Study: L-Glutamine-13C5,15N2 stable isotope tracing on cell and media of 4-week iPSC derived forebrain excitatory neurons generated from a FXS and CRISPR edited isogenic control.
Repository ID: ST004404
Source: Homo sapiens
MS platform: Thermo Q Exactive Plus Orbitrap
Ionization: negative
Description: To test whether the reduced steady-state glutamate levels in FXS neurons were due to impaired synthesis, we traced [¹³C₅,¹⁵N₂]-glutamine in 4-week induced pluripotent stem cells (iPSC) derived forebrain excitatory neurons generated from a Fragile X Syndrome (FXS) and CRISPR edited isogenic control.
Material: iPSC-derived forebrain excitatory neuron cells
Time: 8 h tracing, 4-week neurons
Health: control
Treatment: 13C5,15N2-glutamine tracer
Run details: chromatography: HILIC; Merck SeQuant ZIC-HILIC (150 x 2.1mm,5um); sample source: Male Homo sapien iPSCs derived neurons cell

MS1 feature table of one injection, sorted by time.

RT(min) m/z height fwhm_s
8.69 130.050 2.3e5 24
8.69 398.131 1.1e5 13
8.72 135.030 3.0e5 6
8.72 96.968 1.4e5 30
8.74 179.093 9.4e4 7
8.77 117.020 6.2e5 7
8.77 135.030 4.8e5 12
8.77 229.084 3.7e5 13
8.77 132.029 3.5e5 12
8.77 131.081 2.1e5 10
8.77 214.109 1.8e5 65
8.77 119.035 1.7e5 9
8.77 131.060 1.5e5 55
8.77 189.089 1.5e5 19
8.77 256.096 1.4e5 12
8.77 199.098 1.4e5 40
8.77 284.127 1.3e5 4
8.77 254.116 1.3e5 4
8.77 141.019 1.2e5 6
8.77 250.085 1.2e5 4
8.77 99.055 1.2e5 22
8.77 176.093 1.2e5 12
8.77 163.069 1.2e5 12
8.77 201.041 1.1e5 9
8.77 216.052 1.0e5 26
8.77 209.068 1.0e5 6
8.77 124.059 1.0e5 13
8.77 241.121 1.0e5 38
8.77 93.028 1.0e5 6
8.77 272.116 9.5e4 4
8.77 166.025 9.4e4 9
8.77 84.044 9.3e4 12
8.77 197.046 9.0e4 6
8.77 251.069 8.6e4 4
8.79 117.074 1.5e5 144
8.79 349.162 1.3e5 9
8.79 215.009 1.1e5 22
8.80 491.188 2.0e5 12
8.80 476.179 1.0e5 16
8.81 154.086 8.7e4 6
8.84 373.129 1.7e5 12
8.84 163.051 1.6e5 14
8.84 139.014 1.1e5 10
8.84 85.039 1.1e5 12
8.84 138.019 1.1e5 27
8.84 199.081 1.0e5 10
8.84 217.109 9.5e4 6
8.86 117.020 4.6e5 7
8.86 76.003 3.9e5 7
8.86 76.987 2.2e5 12
8.86 97.003 2.0e5 13
8.86 84.019 1.9e5 14
8.86 109.003 1.6e5 13
8.86 119.035 1.4e5 9
8.86 134.054 1.4e5 36
8.86 223.083 9.4e4 6
8.86 100.998 9.3e4 6
8.89 137.071 1.8e5 53
8.89 149.082 1.8e5 48
8.89 182.057 1.4e5 14
8.89 124.014 1.2e5 13
8.89 146.024 1.2e5 43
8.89 144.066 1.1e5 9
8.89 239.140 1.1e5 126
8.89 174.030 9.6e4 13
8.89 208.072 8.6e4 6
8.91 341.109 3.5e5 15
8.91 212.075 1.3e5 40
8.91 176.043 1.2e5 7
8.91 312.122 9.1e4 6
8.91 145.040 9.0e4 12
8.93 154.946 6.4e5 76
8.93 377.086 1.5e5 56
8.93 123.044 9.3e4 12
8.96 117.019 5.0e5 6
8.96 139.061 1.6e5 27
8.96 174.954 1.4e5 30
8.96 190.081 1.3e5 30
8.96 227.094 1.2e5 19
8.96 174.054 1.2e5 13
8.96 120.032 9.9e4 7
8.96 271.132 9.0e4 9
8.98 148.070 1.2e5 29
9.01 220.084 2.1e5 6
9.01 285.111 1.3e5 35
9.01 204.077 1.0e5 14
9.01 112.003 9.1e4 6
9.01 228.052 8.7e4 7
9.03 144.066 1.4e5 13
9.03 228.932 1.0e5 27
9.03 243.048 9.7e4 16
9.05 162.959 2.4e5 63
9.08 140.046 4.1e5 46
9.08 97.003 2.1e5 25
9.08 141.030 1.9e5 40
9.08 176.065 1.8e5 39
9.08 234.100 1.8e5 20
9.08 278.034 1.4e5 12
9.08 240.100 1.4e5 16
9.08 265.121 9.5e4 26
